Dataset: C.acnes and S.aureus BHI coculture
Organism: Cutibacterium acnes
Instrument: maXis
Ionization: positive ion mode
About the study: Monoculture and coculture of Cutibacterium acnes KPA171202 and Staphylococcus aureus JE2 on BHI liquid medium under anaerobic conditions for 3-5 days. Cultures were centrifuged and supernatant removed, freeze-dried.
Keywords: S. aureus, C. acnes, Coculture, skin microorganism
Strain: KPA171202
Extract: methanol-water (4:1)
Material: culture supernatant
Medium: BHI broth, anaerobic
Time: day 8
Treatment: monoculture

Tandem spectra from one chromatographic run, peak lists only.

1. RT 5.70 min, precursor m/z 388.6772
vs, over 70%: m/z 197.128,203.102
s, 30 to 70%: m/z 136.075,225.123,340.149
w, up to 10%: m/z 129.065,137.079,141.067,159.075,185.091,187.071,198.132,204.105,207.113,226.126,229.118,300.152,312.154,341.152,366.163,383.192

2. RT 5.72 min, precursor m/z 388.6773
vs, over 70%: m/z 136.075,197.128,203.102
s, 30 to 70%: m/z 225.123,340.150
m, 10 to 30%: m/z 204.104
w, up to 10%: m/z 106.050,119.049,129.064,137.077,141.066,159.076,185.091,187.072,198.130,207.110,226.126,229.118,312.158,341.151,366.167,383.192

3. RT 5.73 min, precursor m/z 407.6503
vs, over 70%: m/z 197.127
s, 30 to 70%: m/z 204.138,293.150
m, 10 to 30%: m/z 120.079,136.071,137.068,148.075,153.100,181.101,198.131,203.102,205.140,215.139,225.128,238.080,247.081,261.156,265.158,294.152,298.176,316.112,342.133,343.137,364.132,369.115,382.236,406.123,407.650

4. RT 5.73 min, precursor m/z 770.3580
vs, over 70%: m/z 230.113
m, 10 to 30%: m/z 203.101,229.152,329.098,340.149,411.188,442.181
w, up to 10%: m/z 136.075,183.148,212.104,213.087,215.137,225.121,227.106,230.156,231.115,244.129,245.120,329.185,330.095,383.187,414.187,440.247,443.181,541.255

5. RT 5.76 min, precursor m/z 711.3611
vs, over 70%: m/z 428.214
s, 30 to 70%: m/z 229.155,709.315
m, 10 to 30%: m/z 226.118,244.129,323.169,331.162,391.234,429.216,440.249,526.271,599.317,617.329,673.338,698.389
w, up to 10%: m/z 209.093,212.104,212.140,217.082,230.112,230.159,245.119,278.150,296.162,419.227,575.279,674.333,699.390

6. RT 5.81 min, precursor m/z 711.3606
vs, over 70%: m/z 428.214
s, 30 to 70%: m/z 229.155,709.317
m, 10 to 30%: m/z 195.111,212.140,226.118,230.113,244.129,278.150,323.173,331.160,429.216,599.315,617.326,673.337,698.383
w, up to 10%: m/z 183.150,201.123,209.092,245.112,294.181,296.162,391.234,419.229,440.248,526.271,600.322,674.336

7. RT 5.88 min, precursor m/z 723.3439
vs, over 70%: m/z 229.154
s, 30 to 70%: m/z 440.250
m, 10 to 30%: m/z 212.102,230.157,289.103,360.140,534.219
w, up to 10%: m/z 146.079,183.149,211.144,244.128,309.148,314.146,343.195,361.142,441.253,516.203,526.213,535.222,605.250,619.308,647.299,673.281,720.357

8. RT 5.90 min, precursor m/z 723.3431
vs, over 70%: m/z 229.154
s, 30 to 70%: m/z 440.250
m, 10 to 30%: m/z 212.102,230.158,289.105,360.139,534.220
w, up to 10%: m/z 146.081,167.080,183.147,213.106,244.129,261.107,343.199,441.252,516.208,526.212,535.224,544.225,605.258,647.307,673.288

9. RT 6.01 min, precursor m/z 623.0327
vs, over 70%: m/z 540.005,623.033
s, 30 to 70%: m/z 477.988,558.015
m, 10 to 30%: m/z 393.970,413.976,415.972,455.987,475.994,541.009
w, up to 10%: m/z 289.943,290.926,329.958,331.952,333.950,351.959,353.955,373.964,395.965,457.982,478.988,559.019

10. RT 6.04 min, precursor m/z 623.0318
vs, over 70%: m/z 540.005,623.031
s, 30 to 70%: m/z 477.989,558.014
m, 10 to 30%: m/z 393.969,413.975,415.970,455.987,475.993,541.007
w, up to 10%: m/z 269.936,287.948,289.944,290.928,331.954,351.958,353.956,373.965,395.965,457.986,478.987,559.022

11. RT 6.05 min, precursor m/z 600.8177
vs, over 70%: m/z 229.155,383.228
s, 30 to 70%: m/z 411.223
m, 10 to 30%: m/z 136.074,155.081,183.148,211.143,217.133,245.133,247.120,275.114,286.175,312.155,384.231,399.201
w, up to 10%: m/z 230.114,230.159,233.128,244.130,261.124,266.148,294.144,326.207,337.224,360.188,408.188,412.227,530.294

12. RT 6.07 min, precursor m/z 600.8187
vs, over 70%: m/z 229.154,383.228
s, 30 to 70%: m/z 245.138,411.224
m, 10 to 30%: m/z 136.075,155.080,183.149,211.144,217.133,230.157,244.130,247.117,273.132,275.114,286.177,312.155,326.207,360.191,384.232,399.203
w, up to 10%: m/z 246.142,252.134,261.122,263.141,266.149,294.149,412.227,530.295

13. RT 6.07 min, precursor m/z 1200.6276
vs, over 70%: m/z 383.227
s, 30 to 70%: m/z 627.350
m, 10 to 30%: m/z 229.155,384.232,411.223,574.285,628.351,790.408
w, up to 10%: m/z 217.131,245.126,286.171,344.182,385.233,399.201,408.190,412.226,575.291,594.322,629.350,671.338,791.417,818.406

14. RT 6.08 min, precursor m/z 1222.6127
vs, over 70%: m/z 1222.607
s, 30 to 70%: m/z 440.246
m, 10 to 30%: m/z 229.152,244.127,245.116,344.183,376.184,383.233,384.238,455.269,627.351,628.345
w, up to 10%: m/z 217.121,230.159,324.152,326.213,412.227,441.251,480.183,483.211,574.293,595.323,636.293,670.332,670.373,769.342,790.408,926.497

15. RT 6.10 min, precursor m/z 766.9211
vs, over 70%: m/z 344.182,409.207,508.275
s, 30 to 70%: m/z 381.213,583.321,607.345
m, 10 to 30%: m/z 169.133,227.103,229.116,229.154,244.129,310.140,345.184,410.209,440.250,455.264,480.282,509.281,584.327,608.347
w, up to 10%: m/z 199.108,230.114,268.201,296.197,342.180,360.189,481.284,555.322

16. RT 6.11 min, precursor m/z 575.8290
vs, over 70%: m/z 229.156,326.209,344.182
s, 30 to 70%: m/z 197.164,199.107,222.124,225.162,227.101,342.184,455.266
m, 10 to 30%: m/z 120.082,183.150,184.151,211.111,215.140,217.132,229.119,230.113,244.128,245.130,250.124,309.176,326.172,427.270,428.280,456.272,472.291,555.339

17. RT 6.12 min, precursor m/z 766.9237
vs, over 70%: m/z 344.181,409.208,508.275
s, 30 to 70%: m/z 227.101,381.213,583.323,607.345
m, 10 to 30%: m/z 169.133,244.129,310.139,345.184,410.210,455.266,480.280,509.278,584.326,608.351,682.389
w, up to 10%: m/z 197.125,199.107,229.117,229.155,245.117,247.128,292.128,342.179,360.192,486.270

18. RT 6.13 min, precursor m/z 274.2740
vs, over 70%: m/z 274.273
m, 10 to 30%: m/z 256.264
w, up to 10%: m/z 102.089,106.084,108.050,130.068,156.083,158.098,164.066,168.077,171.078,172.058,184.076,185.078,186.085,188.070,193.130,202.085,203.093,212.126,212.237,216.062,230.103,230.141,230.249,231.119,257.267,258.264

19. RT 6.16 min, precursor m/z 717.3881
vs, over 70%: m/z 245.113
s, 30 to 70%: m/z 409.208,508.276,583.324
m, 10 to 30%: m/z 229.155,246.115,381.213,410.212,455.264,509.278,584.326,607.344
w, up to 10%: m/z 169.133,209.091,230.115,244.130,292.128,296.194,310.137,342.180,355.164,472.286,480.282,481.292,486.264,608.351,682.395,683.397

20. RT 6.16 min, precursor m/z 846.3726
vs, over 70%: m/z 670.337
s, 30 to 70%: m/z 217.083,229.154,234.109,245.112,595.273,693.250,757.375
m, 10 to 30%: m/z 215.141,216.100,224.125,227.105,230.112,244.129,324.161,329.181,344.183,347.194,368.084,440.251,478.189,653.309,671.343,694.255,806.324,837.385,843.418,844.402

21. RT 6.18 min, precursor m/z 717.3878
vs, over 70%: m/z 245.113
s, 30 to 70%: m/z 409.207,508.277,583.322
m, 10 to 30%: m/z 246.115,310.139,381.211,410.213,455.264,480.280,509.278,584.329
w, up to 10%: m/z 169.134,197.128,229.153,244.128,268.200,292.132,296.197,342.181,355.160,427.273,472.291,486.269,555.327,585.327,607.345,682.391

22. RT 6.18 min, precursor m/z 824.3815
vs, over 70%: m/z 229.154
s, 30 to 70%: m/z 440.249,491.177,562.216
m, 10 to 30%: m/z 212.103,213.086,376.150,441.253,473.166,492.177,534.221,563.218,647.305
w, up to 10%: m/z 217.082,230.157,244.129,245.113,247.108,274.093,275.104,284.125,288.119,358.140,487.181,516.210,535.223,558.205,619.306

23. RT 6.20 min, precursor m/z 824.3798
vs, over 70%: m/z 229.154
s, 30 to 70%: m/z 440.251,491.179,534.220,562.213
m, 10 to 30%: m/z 212.104,217.083,230.159,288.119,376.148,441.255,473.165,492.180,647.303
w, up to 10%: m/z 213.086,215.138,230.115,245.110,274.094,275.105,314.151,343.198,344.184,383.230,447.150,516.206,563.221,648.306

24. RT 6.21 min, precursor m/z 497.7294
vs, over 70%: m/z 116.070
s, 30 to 70%: m/z 136.074,229.153,244.093
m, 10 to 30%: m/z 120.082,147.081,205.099,210.073,211.143,215.138,224.108,227.068,230.118,233.129,233.164,244.127,248.089,255.109,259.094,261.125,269.095,313.140,323.163,328.113,331.129,359.119,456.175,478.196

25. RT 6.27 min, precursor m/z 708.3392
vs, over 70%: m/z 229.154
s, 30 to 70%: m/z 241.081
m, 10 to 30%: m/z 212.102,230.113,244.129,245.115,259.093,330.128,440.249,534.221
w, up to 10%: m/z 167.080,184.110,230.160,302.132,309.149,314.150,326.171,343.195,423.224,441.256,452.180,516.207,535.217,583.322,619.298,643.262,647.300,706.338

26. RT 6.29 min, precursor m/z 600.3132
vs, over 70%: m/z 244.097,247.119
s, 30 to 70%: m/z 263.138,275.115,343.165,360.193
m, 10 to 30%: m/z 120.080,183.149,211.144,227.120,229.154,244.124,245.100,245.138,248.122,255.114,276.119,283.108,284.124,344.170,361.197,372.169
w, up to 10%: m/z 116.069,197.127,213.124,256.117,315.168,373.168

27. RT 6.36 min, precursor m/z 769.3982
vs, over 70%: m/z 229.154
s, 30 to 70%: m/z 244.128,329.097,442.183
m, 10 to 30%: m/z 211.144,212.104,230.115,245.114,406.198,414.182,415.187,443.189
w, up to 10%: m/z 183.147,187.109,197.127,213.089,217.136,227.105,230.159,309.145,328.220,330.099,341.190,344.178,360.185,440.243,527.282,541.255

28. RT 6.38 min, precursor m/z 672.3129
vs, over 70%: m/z 229.154
s, 30 to 70%: m/z 230.114,351.205,379.194
m, 10 to 30%: m/z 116.069,118.082,167.080,183.149,211.143,212.103,227.102,228.132,229.118,230.159,231.118,244.130,245.113,246.142,256.148,266.113,344.179,352.201,399.160,406.195,440.254,450.271,478.264,644.306

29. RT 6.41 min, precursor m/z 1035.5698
vs, over 70%: m/z 245.114
m, 10 to 30%: m/z 246.117,373.172,583.324,584.328,638.348,827.430,828.438,1032.606
w, up to 10%: m/z 229.153,308.197,384.217,455.264,472.288,537.301,619.343,639.358,649.305,829.439,848.454,849.455,933.544,1033.609

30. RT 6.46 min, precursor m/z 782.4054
vs, over 70%: m/z 782.405
m, 10 to 30%: m/z 654.345
w, up to 10%: m/z 166.058,214.107,215.139,216.138,227.104,229.117,229.154,230.115,230.154,244.130,245.119,255.115,267.132,343.153,344.176,365.222,384.210,406.195,456.238,511.287,551.245,583.314,655.347,737.370,765.378,766.380

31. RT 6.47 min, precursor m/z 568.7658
vs, over 70%: m/z 186.124
s, 30 to 70%: m/z 201.123,284.124
m, 10 to 30%: m/z 141.101,155.083,169.097,214.117,229.118,229.153,266.149,285.125,312.154,369.214,397.207,398.213,496.276
w, up to 10%: m/z 127.085,172.105,187.123,202.127,215.137,244.129,267.154,296.107,299.098,330.167,429.236,468.281

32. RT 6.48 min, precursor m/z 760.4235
vs, over 70%: m/z 244.129
s, 30 to 70%: m/z 293.186,321.180
m, 10 to 30%: m/z 229.154,245.131,418.234
w, up to 10%: m/z 147.076,227.101,265.192,294.191,322.181,344.179,419.238,489.309,517.303

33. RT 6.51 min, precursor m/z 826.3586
vs, over 70%: m/z 300.155,312.156
s, 30 to 70%: m/z 187.071,201.122,229.157,428.145,429.235
m, 10 to 30%: m/z 215.135,217.126,227.105,229.118,230.116,244.129,245.116,272.162,301.156,313.159,330.164,344.184,369.181,399.225,410.135,429.203,527.216,728.385,729.385,826.363
w, up to 10%: m/z 299.099

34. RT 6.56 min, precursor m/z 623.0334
vs, over 70%: m/z 540.005,623.031
s, 30 to 70%: m/z 477.987,558.015
m, 10 to 30%: m/z 273.134,331.953,393.971,413.975,415.972,455.986,475.992,541.006
w, up to 10%: m/z 183.148,211.143,229.154,269.937,289.944,290.928,291.943,301.129,333.950,351.960,353.952,373.961,457.983,478.989,494.002,559.017

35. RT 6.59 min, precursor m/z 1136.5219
vs, over 70%: m/z 923.411,1136.523
s, 30 to 70%: m/z 397.207,825.436,924.413
m, 10 to 30%: m/z 284.123,496.277,610.320,625.319,640.295,709.384,826.434,838.430,925.413,1038.538,1039.548
w, up to 10%: m/z 285.127,369.211,398.214,429.235,497.235,497.275,527.210,542.317,611.324,641.297,710.392,827.438

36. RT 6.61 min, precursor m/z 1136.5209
vs, over 70%: m/z 923.414,1136.521
s, 30 to 70%: m/z 397.208,825.438,924.417
m, 10 to 30%: m/z 284.124,496.272,610.320,625.320,640.297,709.389,826.441,838.431,925.415,1038.546,1039.550
w, up to 10%: m/z 398.212,429.233,497.235,497.278,527.211,593.295,611.320,626.323,694.348,710.393,827.439,839.428

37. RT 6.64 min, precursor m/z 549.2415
vs, over 70%: m/z 229.154
s, 30 to 70%: m/z 230.113,241.082
m, 10 to 30%: m/z 101.071,195.076,230.157,244.092,258.108,337.224,355.126,369.140,501.200
w, up to 10%: m/z 155.080,167.080,181.096,183.147,213.086,216.098,223.070,227.067,240.098,351.128,354.137,359.162,365.217,372.152,373.136,484.163

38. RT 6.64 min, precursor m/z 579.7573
vs, over 70%: m/z 186.123
m, 10 to 30%: m/z 169.097,187.127,214.118,284.124
w, up to 10%: m/z 127.086,141.103,147.077,155.083,181.058,201.122,208.103,211.138,215.139,227.100,229.114,229.152,230.114,244.126,245.113,285.126,312.154,343.193,369.211,397.206,472.291,496.273,578.248

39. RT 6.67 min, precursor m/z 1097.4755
vs, over 70%: m/z 612.223,741.269
s, 30 to 70%: m/z 229.153,344.180,357.213,369.141,484.166,501.193,594.318,613.231,742.267,869.324,870.329
m, 10 to 30%: m/z 216.099,230.113,337.225,355.123,365.216,370.144,372.146,373.133,486.260,502.191,594.217,629.244,723.254,758.287,1097.481

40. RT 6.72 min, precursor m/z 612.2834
vs, over 70%: m/z 186.123
s, 30 to 70%: m/z 284.126,397.209
m, 10 to 30%: m/z 155.082,169.099,201.121,202.079,211.139,212.098,214.116,215.142,217.117,217.134,227.103,229.155,230.113,241.149,244.129,245.118,281.104,309.144,326.220,342.173,369.209,433.184,496.268,497.246,612.288

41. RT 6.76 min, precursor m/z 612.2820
vs, over 70%: m/z 186.122
s, 30 to 70%: m/z 214.116,229.154,244.129,284.121,397.206
m, 10 to 30%: m/z 141.101,148.060,166.088,203.101,217.118,227.104,230.113,231.099,245.119,247.131,256.127,266.149,285.159,288.153,326.212,335.170,343.158,349.171,369.214,371.143,399.205,496.270

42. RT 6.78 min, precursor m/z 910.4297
vs, over 70%: m/z 910.430
w, up to 10%: m/z 203.102,212.107,215.137,226.116,227.109,229.125,229.153,230.109,244.129,245.111,263.093,284.123,312.198,334.147,337.228,344.180,383.226,384.231,405.202,453.244,530.307,610.307,649.328,650.341,780.366,797.346,798.353

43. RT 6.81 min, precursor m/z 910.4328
vs, over 70%: m/z 910.431
w, up to 10%: m/z 155.081,185.090,203.105,215.140,217.127,229.153,230.124,244.130,245.117,292.118,332.136,344.181,383.231,384.227,405.214,406.213,479.091,536.248,583.332,620.338,638.345,649.328,650.357,654.287,797.356,798.341,799.351

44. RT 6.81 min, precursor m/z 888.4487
vs, over 70%: m/z 383.228
s, 30 to 70%: m/z 229.154
m, 10 to 30%: m/z 286.176,344.182,359.160,384.231
w, up to 10%: m/z 155.080,230.156,244.129,270.145,287.180,337.222,360.163,365.216,385.235,506.228

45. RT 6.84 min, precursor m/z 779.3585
vs, over 70%: m/z 779.360
s, 30 to 70%: m/z 244.129,680.287
m, 10 to 30%: m/z 229.154,681.291
w, up to 10%: m/z 183.146,203.102,211.144,212.103,213.123,216.099,227.104,230.118,245.131,261.131,286.182,309.186,326.202,344.177,409.175,448.177,468.250,511.216,551.251,610.280,662.280,682.302,683.336

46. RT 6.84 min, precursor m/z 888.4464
vs, over 70%: m/z 229.155,383.228
m, 10 to 30%: m/z 244.129,245.117,286.177,344.182,359.161,384.232,506.226
w, up to 10%: m/z 155.084,183.151,199.107,213.157,227.103,230.155,252.135,287.182,310.210,337.221,339.208,345.188,360.162,365.216,366.218,660.298,789.338,790.334,790.396

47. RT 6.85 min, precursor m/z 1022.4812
vs, over 70%: m/z 1022.475
s, 30 to 70%: m/z 383.194,496.275,595.345,924.505
m, 10 to 30%: m/z 229.154,244.127,245.115,284.125,397.204,468.283,497.279,596.344,625.325,673.352,674.358,724.377,793.408,925.510
w, up to 10%: m/z 169.133,300.153,399.224,429.232,567.351,626.316,640.284,825.428,926.493

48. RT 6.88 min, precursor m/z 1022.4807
vs, over 70%: m/z 1022.473
s, 30 to 70%: m/z 496.274,924.497
m, 10 to 30%: m/z 244.128,284.126,383.191,397.208,468.281,497.277,595.340,673.357,724.374,925.508,926.488
w, up to 10%: m/z 197.129,245.113,285.127,398.218,429.230,469.291,527.210,567.350,596.338,625.307,674.355,825.425,827.436,923.418

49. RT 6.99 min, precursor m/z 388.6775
vs, over 70%: m/z 136.075,197.127,203.102
m, 10 to 30%: m/z 159.077,185.091,225.120,243.133,285.177,294.143,340.150
w, up to 10%: m/z 129.065,138.083,141.067,149.021,155.120,157.097,184.078,198.130,204.105,229.112,239.172,241.147,277.149,305.113,341.183,350.136,366.170,383.191

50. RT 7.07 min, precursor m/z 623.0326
vs, over 70%: m/z 540.006,623.032
s, 30 to 70%: m/z 477.989,558.018
m, 10 to 30%: m/z 331.954,351.960,393.970,413.975,415.972,455.987,475.993,541.008
w, up to 10%: m/z 269.938,274.932,287.946,289.941,291.937,292.924,329.960,333.947,349.967,353.956,373.960,391.972,395.964,457.983,478.990,559.019

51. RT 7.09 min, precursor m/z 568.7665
vs, over 70%: m/z 186.123
s, 30 to 70%: m/z 201.122,284.124,397.206
m, 10 to 30%: m/z 127.085,141.100,155.082,169.093,213.085,214.116,229.115,230.110,266.143,311.162,312.154,330.165,369.212,398.217,468.284,496.266
w, up to 10%: m/z 183.112,211.145,213.159,215.130,256.127,272.165,285.129,300.156
